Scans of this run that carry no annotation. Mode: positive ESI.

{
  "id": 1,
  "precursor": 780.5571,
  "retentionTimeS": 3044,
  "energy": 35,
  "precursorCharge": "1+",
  "peaks": [[282.098,24],[297.034,20],[308.334,25],[329.121,14],[377.332,22],[478.195,23],[483.523,27],[500.445,100],[502.297,96],[518.462,32],[520.249,61],[595.977,15],[720.780,33],[721.551,37],[734.401,14],[743.365,13],[744.777,24],[762.398,38]]
}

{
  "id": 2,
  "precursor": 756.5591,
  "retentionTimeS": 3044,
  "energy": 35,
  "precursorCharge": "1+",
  "peaks": [[308.869,15],[374.897,65],[410.332,13],[453.222,15],[478.364,100],[485.245,23],[496.306,57],[500.321,65],[542.488,16],[555.446,34],[573.349,33],[641.178,21],[668.817,15],[695.303,19],[696.126,19],[710.563,20],[712.876,15],[720.327,17]]
}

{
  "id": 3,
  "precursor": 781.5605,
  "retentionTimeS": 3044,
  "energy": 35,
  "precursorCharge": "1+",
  "peaks": [[317.377,13],[425.442,12],[435.430,12],[492.412,14],[500.448,75],[501.422,28],[502.472,100],[503.755,18],[518.562,22],[520.317,80],[523.436,18],[570.364,20],[597.487,29],[721.481,13],[722.543,30],[744.660,12],[747.485,19],[763.359,42]]
}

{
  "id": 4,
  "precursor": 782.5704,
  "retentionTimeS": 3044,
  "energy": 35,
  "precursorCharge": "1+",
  "peaks": [[364.676,20],[478.382,19],[479.874,23],[501.461,39],[502.567,100],[503.408,36],[518.125,36],[519.306,26],[520.395,65],[545.213,21],[587.785,24],[599.501,11],[641.376,15],[669.345,32],[714.985,12],[722.490,12],[723.513,40],[764.715,44]]
}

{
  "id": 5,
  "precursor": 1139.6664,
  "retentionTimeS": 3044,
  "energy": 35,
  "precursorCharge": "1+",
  "peaks": [[1010.501,3],[1053.612,3],[1081.622,100],[1082.646,7],[1111.562,3],[1121.640,39],[1122.683,3]]
}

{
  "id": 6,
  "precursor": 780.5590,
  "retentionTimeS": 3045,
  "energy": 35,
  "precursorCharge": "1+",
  "peaks": [[300.992,14],[358.122,29],[433.017,20],[446.454,25],[479.441,15],[482.232,15],[500.283,97],[502.543,100],[518.397,90],[520.413,88],[595.897,14],[691.259,22],[716.449,45],[719.289,26],[720.491,23],[721.515,78],[744.798,49],[756.257,36]]
}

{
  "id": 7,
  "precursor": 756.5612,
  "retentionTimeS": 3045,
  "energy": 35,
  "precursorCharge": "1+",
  "peaks": [[312.387,11],[319.302,33],[436.911,6],[449.762,19],[469.305,14],[478.572,28],[499.232,19],[500.283,100],[508.362,9],[518.147,9],[545.507,7],[573.055,16],[573.760,27],[643.515,12],[644.481,17],[677.650,20],[727.032,24],[738.211,9]]
}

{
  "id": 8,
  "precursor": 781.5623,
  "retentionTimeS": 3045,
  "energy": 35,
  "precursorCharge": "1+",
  "peaks": [[341.213,9],[500.240,94],[501.410,36],[502.326,85],[503.515,16],[518.323,57],[520.315,72],[521.356,41],[597.341,26],[613.632,8],[630.325,30],[681.421,12],[720.557,7],[721.436,100],[722.495,14],[747.116,27],[754.542,8],[762.742,10]]
}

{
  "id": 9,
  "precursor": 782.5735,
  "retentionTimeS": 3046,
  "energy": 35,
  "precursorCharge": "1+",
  "peaks": [[373.099,15],[444.770,30],[485.592,28],[499.243,12],[500.324,41],[501.345,15],[502.441,93],[504.472,26],[518.526,40],[519.443,15],[520.306,100],[521.199,19],[522.595,23],[534.752,13],[598.636,31],[609.856,16],[722.347,30],[723.464,15]]
}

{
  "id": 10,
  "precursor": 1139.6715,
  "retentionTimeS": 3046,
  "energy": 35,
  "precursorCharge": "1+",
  "peaks": [[1010.512,5],[1053.509,3],[1081.631,100],[1082.589,8],[1111.555,3],[1121.599,39],[1122.662,3]]
}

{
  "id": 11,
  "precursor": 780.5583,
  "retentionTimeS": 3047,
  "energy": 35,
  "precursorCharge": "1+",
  "peaks": [[312.265,11],[370.346,14],[406.396,27],[431.147,26],[500.369,100],[502.338,63],[505.305,15],[518.258,30],[523.875,12],[555.904,16],[575.806,22],[582.363,13],[596.610,12],[597.424,15],[669.602,13],[720.430,70],[721.198,47],[724.263,14]]
}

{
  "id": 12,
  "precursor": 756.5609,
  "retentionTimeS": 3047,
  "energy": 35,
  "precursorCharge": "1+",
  "peaks": [[395.274,10],[411.435,6],[496.424,43],[500.448,100],[502.805,7],[503.836,8],[572.549,16],[576.496,7],[582.553,40],[679.896,34],[698.125,20],[707.465,14],[710.601,44],[724.207,7],[727.674,20],[732.236,12],[737.745,8],[738.485,63]]
}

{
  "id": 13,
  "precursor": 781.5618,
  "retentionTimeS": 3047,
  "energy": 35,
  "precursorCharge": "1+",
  "peaks": [[396.046,8],[483.737,29],[500.460,99],[501.801,86],[502.469,60],[503.378,47],[509.389,14],[518.449,73],[520.300,62],[521.256,34],[535.999,8],[556.335,10],[586.990,27],[597.423,46],[598.692,14],[721.340,100],[722.613,34],[745.075,24]]
}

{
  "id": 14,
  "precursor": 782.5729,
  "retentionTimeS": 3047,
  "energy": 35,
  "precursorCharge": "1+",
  "peaks": [[293.247,9],[299.092,19],[338.197,9],[359.153,12],[413.315,11],[432.199,10],[500.398,41],[501.973,26],[503.269,8],[504.571,20],[520.378,100],[526.692,8],[599.347,8],[626.625,12],[676.180,14],[698.519,8],[722.313,9],[745.987,9]]
}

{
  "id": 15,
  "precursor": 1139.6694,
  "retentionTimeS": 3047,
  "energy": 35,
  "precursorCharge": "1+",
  "peaks": [[1010.505,5],[1053.516,3],[1081.658,100],[1082.600,9],[1111.667,2],[1121.643,38],[1122.676,3]]
}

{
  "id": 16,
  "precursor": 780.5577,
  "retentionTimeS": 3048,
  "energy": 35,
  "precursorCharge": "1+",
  "peaks": [[252.146,10],[283.258,14],[284.053,11],[424.467,8],[431.013,9],[448.041,5],[500.471,87],[502.284,49],[507.051,20],[520.462,41],[523.548,5],[551.706,5],[596.428,14],[597.140,31],[720.383,100],[721.535,56],[744.599,41],[764.652,4]]
}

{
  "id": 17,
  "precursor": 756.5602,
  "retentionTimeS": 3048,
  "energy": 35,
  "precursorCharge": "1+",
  "peaks": [[394.264,23],[428.254,13],[443.007,21],[474.139,13],[478.459,62],[496.314,86],[500.363,100],[544.374,14],[573.128,66],[598.299,11],[644.494,38],[672.845,11],[702.982,19],[710.254,13],[723.323,12],[728.433,24],[738.051,51],[739.419,13]]
}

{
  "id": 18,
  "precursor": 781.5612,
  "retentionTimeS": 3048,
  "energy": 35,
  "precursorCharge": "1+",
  "peaks": [[431.998,7],[500.370,100],[501.461,39],[502.495,95],[518.244,40],[519.458,10],[520.405,7],[521.828,4],[529.343,12],[545.449,5],[597.723,12],[598.699,12],[714.463,8],[721.072,16],[721.695,29],[722.363,5],[745.400,8],[756.643,13]]
}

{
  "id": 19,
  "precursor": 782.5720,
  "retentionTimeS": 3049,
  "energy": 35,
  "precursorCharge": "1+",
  "peaks": [[257.222,14],[500.368,12],[501.347,21],[502.462,100],[519.053,9],[520.458,25],[521.569,15],[526.285,14],[543.292,22],[561.044,9],[593.761,13],[598.373,18],[607.111,10],[643.918,20],[722.538,29],[763.682,14],[766.360,17],[773.216,11]]
}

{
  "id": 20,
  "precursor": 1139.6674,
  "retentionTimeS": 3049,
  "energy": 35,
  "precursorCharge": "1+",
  "peaks": [[1010.579,4],[1053.548,3],[1081.583,100],[1082.661,9],[1111.826,3],[1121.688,41],[1122.781,3]]
}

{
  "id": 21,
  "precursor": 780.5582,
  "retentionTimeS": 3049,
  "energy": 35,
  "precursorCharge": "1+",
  "peaks": [[273.813,4],[281.303,18],[357.060,7],[391.040,11],[500.305,100],[502.340,65],[505.168,28],[512.573,7],[518.455,34],[520.424,24],[537.573,10],[596.457,11],[720.311,85],[721.668,21],[747.503,16],[749.954,6],[761.606,9],[763.009,5]]
}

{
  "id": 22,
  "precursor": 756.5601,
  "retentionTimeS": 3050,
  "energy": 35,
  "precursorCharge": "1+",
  "peaks": [[337.133,14],[441.180,15],[478.271,38],[496.320,99],[500.396,100],[502.470,12],[518.417,15],[530.565,13],[548.216,10],[566.923,12],[573.162,13],[576.851,13],[612.520,15],[628.031,23],[720.509,11],[723.781,21],[737.330,11],[738.809,20]]
}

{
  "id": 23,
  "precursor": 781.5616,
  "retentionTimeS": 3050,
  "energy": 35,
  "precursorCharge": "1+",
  "peaks": [[238.816,10],[492.403,12],[500.332,100],[501.733,25],[502.448,60],[503.416,16],[518.347,43],[519.260,7],[520.383,30],[555.350,9],[573.743,7],[597.304,17],[694.890,6],[712.544,10],[721.242,38],[722.596,11],[730.893,8],[762.883,17]]
}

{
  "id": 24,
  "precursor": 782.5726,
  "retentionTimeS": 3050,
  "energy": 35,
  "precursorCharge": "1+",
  "peaks": [[335.378,31],[404.490,19],[449.894,19],[500.354,62],[501.190,61],[502.498,100],[503.363,40],[504.099,43],[518.457,84],[519.063,22],[520.259,23],[521.530,32],[522.451,19],[525.773,26],[597.466,23],[598.634,69],[722.566,96],[765.375,29]]
}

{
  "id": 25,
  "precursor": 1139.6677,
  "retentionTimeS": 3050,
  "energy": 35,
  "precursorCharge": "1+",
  "peaks": [[1010.564,4],[1053.604,2],[1081.581,100],[1082.574,9],[1111.603,2],[1121.613,36],[1122.649,3]]
}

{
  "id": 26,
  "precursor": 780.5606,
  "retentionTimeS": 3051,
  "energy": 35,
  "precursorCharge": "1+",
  "peaks": [[274.958,10],[299.080,37],[358.682,18],[373.070,29],[447.997,12],[500.252,100],[502.324,49],[506.963,26],[518.656,69],[520.332,14],[520.977,21],[543.360,25],[581.684,14],[596.580,23],[597.560,35],[720.193,84],[721.217,61],[743.908,10]]
}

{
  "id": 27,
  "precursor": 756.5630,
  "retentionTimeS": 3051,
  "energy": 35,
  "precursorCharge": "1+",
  "peaks": [[359.052,14],[419.370,13],[478.450,72],[496.378,100],[500.299,82],[555.433,9],[557.534,12],[559.013,15],[615.323,18],[638.492,21],[643.674,35],[644.540,21],[675.266,18],[702.729,12],[712.178,22],[731.416,15],[738.543,15],[739.298,11]]
}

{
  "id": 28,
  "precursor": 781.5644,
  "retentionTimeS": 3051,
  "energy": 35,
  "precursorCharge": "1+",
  "peaks": [[266.017,10],[284.257,7],[315.313,9],[405.004,15],[478.354,11],[500.382,100],[501.346,63],[502.261,67],[503.294,45],[504.473,8],[518.367,25],[519.234,10],[520.355,87],[553.739,23],[597.377,21],[640.143,28],[721.291,73],[722.512,28]]
}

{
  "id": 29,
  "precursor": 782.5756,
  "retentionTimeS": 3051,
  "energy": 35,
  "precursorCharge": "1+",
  "peaks": [[329.128,9],[359.342,9],[366.008,18],[406.102,18],[500.391,33],[501.415,22],[502.422,100],[503.369,48],[520.425,87],[521.300,15],[522.244,11],[524.889,17],[560.999,10],[583.571,9],[641.641,42],[697.440,12],[723.560,14],[746.685,31]]
}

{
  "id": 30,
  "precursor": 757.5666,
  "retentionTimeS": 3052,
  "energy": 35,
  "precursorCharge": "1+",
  "peaks": [[252.133,21],[307.125,11],[323.217,10],[399.453,11],[478.481,58],[479.428,23],[496.508,68],[497.208,13],[500.294,100],[518.368,12],[521.500,22],[533.170,14],[644.539,12],[668.527,11],[695.986,28],[731.515,45],[733.273,15],[739.226,37]]
}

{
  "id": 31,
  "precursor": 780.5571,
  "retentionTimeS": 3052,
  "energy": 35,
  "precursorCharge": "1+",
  "peaks": [[258.163,11],[271.215,20],[282.315,23],[354.864,8],[478.680,20],[500.322,85],[502.481,100],[506.935,10],[516.093,15],[518.334,19],[520.442,35],[597.931,11],[614.238,12],[720.247,56],[721.338,74],[726.631,8],[744.679,24],[765.918,10]]
}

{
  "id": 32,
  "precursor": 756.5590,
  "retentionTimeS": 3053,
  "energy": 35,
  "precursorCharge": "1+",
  "peaks": [[310.105,16],[319.735,23],[379.024,15],[403.354,18],[478.291,46],[492.439,15],[496.388,66],[500.536,100],[501.481,23],[508.383,21],[516.818,25],[520.856,15],[599.315,12],[622.905,20],[642.824,48],[644.414,18],[697.136,18],[700.552,15]]
}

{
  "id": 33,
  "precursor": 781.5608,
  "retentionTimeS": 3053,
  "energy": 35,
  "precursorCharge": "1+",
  "peaks": [[385.122,10],[417.103,14],[500.346,100],[501.700,50],[502.562,81],[503.589,42],[507.557,29],[513.150,20],[518.326,58],[519.949,21],[520.567,81],[521.368,37],[543.351,15],[597.707,33],[697.349,20],[721.237,17],[751.806,11],[764.896,41]]
}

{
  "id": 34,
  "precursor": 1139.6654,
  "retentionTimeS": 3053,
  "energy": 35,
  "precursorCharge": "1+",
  "peaks": [[1010.577,4],[1053.729,3],[1081.576,100],[1082.628,5],[1111.677,3],[1121.621,39],[1122.641,2]]
}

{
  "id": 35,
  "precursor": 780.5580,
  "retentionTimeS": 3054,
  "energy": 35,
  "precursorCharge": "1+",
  "peaks": [[251.902,12],[280.888,15],[298.177,11],[328.043,20],[337.067,11],[357.172,28],[455.338,11],[500.512,100],[502.341,79],[518.449,24],[520.620,41],[559.170,26],[639.436,19],[697.283,13],[719.848,21],[720.514,83],[721.404,41],[744.556,67]]
}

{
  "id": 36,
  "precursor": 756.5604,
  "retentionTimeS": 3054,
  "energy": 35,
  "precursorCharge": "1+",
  "peaks": [[261.310,9],[399.021,6],[473.135,13],[475.768,31],[478.489,25],[496.373,49],[499.118,23],[500.367,100],[502.343,16],[510.080,15],[520.310,12],[573.068,6],[598.507,11],[643.612,9],[644.464,10],[695.184,10],[738.007,20],[739.177,7]]
}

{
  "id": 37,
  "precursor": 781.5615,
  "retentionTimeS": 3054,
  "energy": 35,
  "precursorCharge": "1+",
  "peaks": [[341.191,9],[402.933,8],[494.335,8],[500.333,67],[501.779,32],[502.484,100],[518.220,41],[520.453,63],[521.607,25],[584.519,10],[596.513,10],[597.496,11],[721.761,38],[722.546,11],[740.338,21],[748.576,9],[763.189,25],[765.996,14]]
}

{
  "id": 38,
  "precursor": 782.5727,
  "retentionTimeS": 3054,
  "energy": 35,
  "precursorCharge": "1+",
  "peaks": [[377.948,11],[443.040,21],[501.104,100],[502.396,88],[503.402,15],[519.500,11],[520.364,50],[544.263,10],[556.395,25],[565.008,22],[616.127,14],[633.388,30],[634.266,17],[640.602,12],[651.770,16],[707.865,12],[722.486,11],[763.282,12]]
}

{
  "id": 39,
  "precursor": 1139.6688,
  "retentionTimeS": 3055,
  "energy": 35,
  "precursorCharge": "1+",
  "peaks": [[1010.581,4],[1053.562,3],[1081.624,100],[1082.681,7],[1111.657,2],[1121.641,40],[1122.797,3]]
}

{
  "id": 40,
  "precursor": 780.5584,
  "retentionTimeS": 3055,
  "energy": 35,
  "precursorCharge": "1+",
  "peaks": [[283.116,20],[373.199,23],[500.418,71],[507.025,43],[520.271,43],[573.521,24],[619.506,27],[662.772,25],[668.734,30],[719.102,37],[720.263,100],[721.448,58],[729.646,29],[742.441,24],[744.594,50],[756.409,20],[758.977,37],[762.808,25]]
}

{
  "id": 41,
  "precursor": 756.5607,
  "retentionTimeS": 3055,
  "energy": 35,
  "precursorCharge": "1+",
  "peaks": [[284.030,16],[388.147,15],[414.255,36],[441.163,14],[459.835,18],[473.142,11],[478.268,58],[496.489,31],[500.509,100],[573.502,16],[627.270,16],[643.594,18],[661.761,21],[676.782,16],[685.318,10],[731.409,21],[732.236,12],[733.263,11]]
}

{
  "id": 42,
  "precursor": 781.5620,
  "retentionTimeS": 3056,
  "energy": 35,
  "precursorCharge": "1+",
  "peaks": [[406.471,9],[410.131,12],[426.238,17],[444.217,17],[500.557,70],[501.398,18],[502.441,100],[503.303,46],[518.260,73],[520.402,98],[521.408,17],[538.491,8],[541.644,30],[597.636,17],[686.603,23],[706.599,27],[721.322,65],[763.386,83]]
}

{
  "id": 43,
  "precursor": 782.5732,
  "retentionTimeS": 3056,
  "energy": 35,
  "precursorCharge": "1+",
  "peaks": [[284.164,29],[304.222,66],[355.899,40],[405.907,27],[467.336,32],[484.965,36],[502.489,100],[503.597,80],[519.400,79],[520.372,97],[521.337,47],[539.902,27],[625.059,28],[652.635,49],[653.699,38],[722.154,28],[736.815,32],[746.598,45]]
}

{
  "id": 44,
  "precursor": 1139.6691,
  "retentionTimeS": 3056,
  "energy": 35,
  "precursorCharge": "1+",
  "peaks": [[1010.548,4],[1053.653,3],[1081.601,100],[1082.748,8],[1111.810,2],[1121.605,39],[1122.595,4]]
}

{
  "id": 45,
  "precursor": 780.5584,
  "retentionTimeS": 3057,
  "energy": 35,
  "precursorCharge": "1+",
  "peaks": [[267.250,12],[431.219,22],[470.071,23],[497.316,15],[500.480,100],[502.512,86],[518.282,57],[520.441,34],[577.475,28],[596.500,44],[597.509,22],[617.552,24],[720.414,68],[721.569,96],[743.220,14],[744.466,54],[747.259,15],[763.446,11]]
}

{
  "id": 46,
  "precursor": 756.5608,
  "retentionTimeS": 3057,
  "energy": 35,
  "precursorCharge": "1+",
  "peaks": [[419.392,9],[478.432,33],[488.438,15],[489.327,9],[496.317,48],[500.222,100],[502.402,15],[510.052,26],[518.345,12],[531.813,17],[615.057,12],[627.289,12],[630.371,18],[639.316,12],[676.738,13],[727.634,8],[738.413,7],[739.519,9]]
}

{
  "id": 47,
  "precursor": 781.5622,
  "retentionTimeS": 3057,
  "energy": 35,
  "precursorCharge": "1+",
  "peaks": [[265.126,6],[337.284,7],[385.221,7],[435.233,8],[444.129,7],[455.249,10],[500.285,100],[502.524,46],[503.489,14],[518.286,21],[520.317,72],[521.396,12],[597.643,26],[697.371,10],[721.471,34],[722.476,18],[745.632,11],[762.674,7]]
}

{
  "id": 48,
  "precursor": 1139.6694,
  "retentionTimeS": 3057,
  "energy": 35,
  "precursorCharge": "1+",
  "peaks": [[1010.564,3],[1053.647,4],[1081.592,100],[1082.549,6],[1111.554,3],[1121.606,38],[1122.659,3]]
}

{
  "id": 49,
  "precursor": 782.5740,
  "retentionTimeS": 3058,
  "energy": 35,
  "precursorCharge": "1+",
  "peaks": [[234.959,16],[500.423,19],[502.409,100],[503.458,30],[504.518,14],[519.702,27],[520.434,14],[521.316,61],[559.310,20],[574.392,27],[598.834,12],[634.377,21],[638.247,11],[707.582,36],[721.971,10],[722.801,19],[764.319,60],[766.128,9]]
}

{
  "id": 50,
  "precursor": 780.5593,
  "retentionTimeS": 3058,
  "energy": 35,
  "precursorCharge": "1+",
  "peaks": [[342.201,17],[491.200,16],[497.434,23],[500.386,97],[502.288,100],[503.481,25],[511.252,18],[517.817,18],[518.584,24],[540.504,16],[596.400,24],[597.643,79],[666.563,29],[690.439,19],[720.335,55],[721.325,71],[744.018,16],[761.641,21]]
}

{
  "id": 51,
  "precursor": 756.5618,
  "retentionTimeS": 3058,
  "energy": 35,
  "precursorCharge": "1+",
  "peaks": [[275.312,10],[308.089,12],[478.343,100],[496.349,37],[497.277,11],[498.538,10],[500.272,65],[501.388,9],[502.314,53],[520.455,8],[536.899,25],[565.385,8],[600.499,10],[675.023,12],[731.342,34],[737.673,16],[738.724,20],[740.351,12]]
}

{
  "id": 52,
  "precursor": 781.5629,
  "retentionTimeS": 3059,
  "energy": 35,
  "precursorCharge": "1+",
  "peaks": [[488.298,8],[500.471,100],[502.425,68],[518.328,31],[519.354,9],[520.411,67],[521.323,8],[528.480,7],[537.333,8],[542.990,12],[577.618,12],[597.495,19],[618.283,7],[625.836,9],[668.363,7],[721.272,53],[722.558,20],[764.725,8]]
}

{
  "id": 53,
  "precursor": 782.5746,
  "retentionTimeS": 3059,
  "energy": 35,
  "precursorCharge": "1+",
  "peaks": [[247.188,25],[337.268,19],[500.335,24],[501.393,81],[502.431,100],[503.510,12],[504.934,29],[519.502,16],[520.285,32],[521.633,11],[598.587,14],[599.645,16],[606.324,12],[637.173,16],[722.512,68],[746.858,12],[764.343,14],[769.020,10]]
}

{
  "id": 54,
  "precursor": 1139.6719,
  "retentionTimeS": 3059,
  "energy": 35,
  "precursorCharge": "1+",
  "peaks": [[1010.572,3],[1053.729,3],[1081.601,100],[1082.558,7],[1111.519,4],[1121.613,40],[1122.680,3]]
}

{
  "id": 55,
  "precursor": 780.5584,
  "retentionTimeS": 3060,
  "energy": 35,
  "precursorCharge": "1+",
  "peaks": [[344.214,19],[432.746,44],[500.386,78],[502.401,100],[506.860,46],[514.325,20],[518.304,50],[520.198,71],[544.271,26],[572.663,14],[596.249,13],[597.392,19],[599.410,15],[651.400,17],[655.528,28],[720.391,56],[721.434,42],[744.541,35]]
}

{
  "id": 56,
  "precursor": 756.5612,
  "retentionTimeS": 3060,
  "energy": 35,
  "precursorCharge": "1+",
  "peaks": [[253.254,15],[335.101,9],[435.342,22],[453.219,17],[475.672,13],[478.472,30],[496.376,100],[500.440,69],[503.669,9],[510.381,51],[529.461,14],[603.577,30],[618.067,47],[664.918,8],[675.396,16],[723.955,37],[732.433,21],[737.774,19]]
}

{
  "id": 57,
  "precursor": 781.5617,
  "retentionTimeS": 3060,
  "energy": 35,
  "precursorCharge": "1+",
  "peaks": [[250.850,9],[281.115,10],[344.369,9],[432.361,9],[500.370,100],[501.534,40],[502.278,47],[503.300,19],[518.444,22],[519.306,32],[520.339,57],[521.600,6],[541.305,7],[551.453,7],[597.457,7],[721.152,34],[721.816,36],[745.616,13]]
}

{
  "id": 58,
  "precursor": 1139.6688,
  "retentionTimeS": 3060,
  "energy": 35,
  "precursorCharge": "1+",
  "peaks": [[1010.556,5],[1053.733,3],[1081.569,100],[1082.599,7],[1111.605,3],[1121.614,41],[1122.775,3]]
}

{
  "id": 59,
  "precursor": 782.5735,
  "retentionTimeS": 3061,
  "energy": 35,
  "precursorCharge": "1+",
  "peaks": [[357.202,30],[414.020,11],[476.422,18],[500.294,41],[501.440,48],[502.324,100],[503.205,34],[520.435,25],[579.934,22],[598.204,26],[599.206,25],[613.236,17],[708.270,10],[722.335,32],[746.513,10],[763.477,19],[764.229,11],[767.276,13]]
}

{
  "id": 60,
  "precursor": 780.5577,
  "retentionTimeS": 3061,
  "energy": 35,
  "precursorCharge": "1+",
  "peaks": [[267.014,28],[373.097,38],[445.293,20],[446.954,25],[500.594,61],[502.331,100],[503.450,25],[507.054,13],[518.763,13],[520.567,41],[582.485,17],[597.583,27],[607.848,15],[720.560,43],[731.072,15],[739.854,28],[744.247,100],[744.999,25]]
}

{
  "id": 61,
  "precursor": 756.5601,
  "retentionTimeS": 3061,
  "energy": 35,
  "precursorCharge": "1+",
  "peaks": [[307.111,14],[412.340,13],[478.529,66],[496.499,100],[497.306,22],[500.365,94],[502.359,48],[503.347,35],[518.244,43],[552.828,10],[563.252,10],[573.271,12],[644.446,17],[655.272,25],[682.523,18],[724.148,17],[725.300,24],[731.435,23]]
}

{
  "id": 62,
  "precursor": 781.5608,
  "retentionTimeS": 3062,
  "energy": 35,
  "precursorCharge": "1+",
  "peaks": [[324.945,16],[372.988,5],[412.291,8],[500.198,100],[501.410,54],[502.359,55],[507.836,7],[516.314,5],[518.131,53],[519.335,11],[520.417,63],[597.627,33],[598.566,6],[654.295,15],[720.673,5],[721.488,45],[731.762,5],[745.792,14]]
}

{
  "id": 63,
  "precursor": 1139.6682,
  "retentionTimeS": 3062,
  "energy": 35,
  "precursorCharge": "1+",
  "peaks": [[1010.593,4],[1053.691,3],[1081.638,100],[1082.698,9],[1111.591,2],[1121.604,42],[1122.612,4]]
}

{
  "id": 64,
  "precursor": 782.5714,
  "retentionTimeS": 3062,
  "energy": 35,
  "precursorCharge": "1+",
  "peaks": [[337.364,12],[347.403,12],[499.908,18],[502.364,100],[503.350,13],[504.397,17],[520.473,98],[521.317,16],[544.134,22],[566.336,14],[599.308,12],[645.639,12],[651.123,19],[700.661,20],[722.578,30],[723.663,31],[755.367,16],[759.911,17]]
}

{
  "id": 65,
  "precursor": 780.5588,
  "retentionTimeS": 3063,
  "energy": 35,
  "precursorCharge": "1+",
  "peaks": [[283.164,18],[299.165,15],[325.034,18],[329.037,28],[338.154,14],[356.387,27],[500.295,96],[501.228,30],[502.509,93],[503.814,17],[506.971,22],[520.360,40],[596.687,23],[720.349,100],[721.485,41],[744.524,15],[762.472,70],[763.606,16]]
}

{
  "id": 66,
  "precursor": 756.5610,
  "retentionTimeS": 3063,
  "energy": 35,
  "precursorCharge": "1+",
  "peaks": [[266.211,14],[397.433,25],[478.434,91],[489.364,14],[496.276,53],[497.381,15],[500.313,100],[530.037,24],[558.568,21],[573.193,11],[597.357,12],[616.266,27],[627.557,16],[658.457,27],[723.367,12],[724.401,11],[731.521,34],[734.912,15]]
}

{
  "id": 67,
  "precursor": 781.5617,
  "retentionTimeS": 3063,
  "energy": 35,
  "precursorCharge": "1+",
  "peaks": [[500.358,100],[502.454,64],[503.468,23],[506.016,11],[518.381,30],[520.323,70],[521.508,12],[543.136,7],[553.678,21],[557.680,8],[597.601,17],[598.545,7],[677.232,23],[721.352,72],[731.570,5],[735.689,18],[758.587,7],[762.893,10]]
}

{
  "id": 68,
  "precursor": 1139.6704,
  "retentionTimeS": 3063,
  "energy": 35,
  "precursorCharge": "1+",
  "peaks": [[1010.700,4],[1053.679,3],[1081.585,100],[1082.553,7],[1111.694,3],[1121.620,39],[1122.636,3]]
}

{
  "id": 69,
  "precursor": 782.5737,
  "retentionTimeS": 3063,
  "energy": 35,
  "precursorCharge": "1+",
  "peaks": [[341.170,8],[359.246,8],[501.404,18],[502.328,100],[503.358,19],[504.359,11],[519.409,12],[520.347,38],[521.115,9],[598.491,18],[599.666,14],[659.641,12],[722.801,9],[736.683,10],[737.297,10],[747.095,14],[764.276,26],[765.184,21]]
}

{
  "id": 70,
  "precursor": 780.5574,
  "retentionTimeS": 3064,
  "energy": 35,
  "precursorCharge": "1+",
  "peaks": [[325.299,8],[373.088,18],[441.184,33],[485.356,25],[497.398,10],[500.314,66],[501.284,11],[502.382,71],[518.427,46],[520.432,98],[582.671,18],[597.399,15],[667.590,16],[720.665,47],[721.530,31],[743.007,11],[744.597,29],[762.121,100]]
}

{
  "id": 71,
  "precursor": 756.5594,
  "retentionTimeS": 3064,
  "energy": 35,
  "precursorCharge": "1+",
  "peaks": [[252.102,11],[306.135,12],[317.392,11],[375.870,12],[478.419,61],[495.955,11],[496.601,99],[500.404,100],[503.475,11],[529.929,12],[537.271,11],[541.294,22],[644.188,22],[680.207,27],[696.348,13],[711.465,24],[731.297,53],[739.766,20]]
}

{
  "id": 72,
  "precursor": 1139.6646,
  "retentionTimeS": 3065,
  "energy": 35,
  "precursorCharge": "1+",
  "peaks": [[1010.567,4],[1053.673,2],[1081.590,100],[1082.692,8],[1111.555,3],[1121.634,42],[1122.730,4]]
}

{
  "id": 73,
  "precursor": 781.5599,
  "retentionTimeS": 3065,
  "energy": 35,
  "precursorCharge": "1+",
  "peaks": [[478.736,7],[484.299,5],[500.352,100],[501.362,22],[502.396,77],[503.485,38],[518.238,31],[520.370,32],[572.240,4],[595.729,10],[597.479,21],[676.920,10],[691.270,11],[709.579,9],[721.378,58],[722.537,5],[762.907,35],[763.795,7]]
}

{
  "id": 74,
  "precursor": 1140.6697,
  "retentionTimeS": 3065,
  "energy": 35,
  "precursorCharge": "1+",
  "peaks": [[1010.625,5],[1011.682,3],[1053.548,2],[1054.588,3],[1081.659,100],[1082.627,92],[1083.642,3],[1111.667,3],[1112.632,2],[1121.593,37],[1122.642,37]]
}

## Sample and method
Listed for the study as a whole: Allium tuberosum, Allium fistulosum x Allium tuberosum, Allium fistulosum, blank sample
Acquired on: LTQ-FT (Thermo Fisher Scientific)
This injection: tissue: leaf; organism: Allium tuberosum; cultivar: Kinumidori
Title: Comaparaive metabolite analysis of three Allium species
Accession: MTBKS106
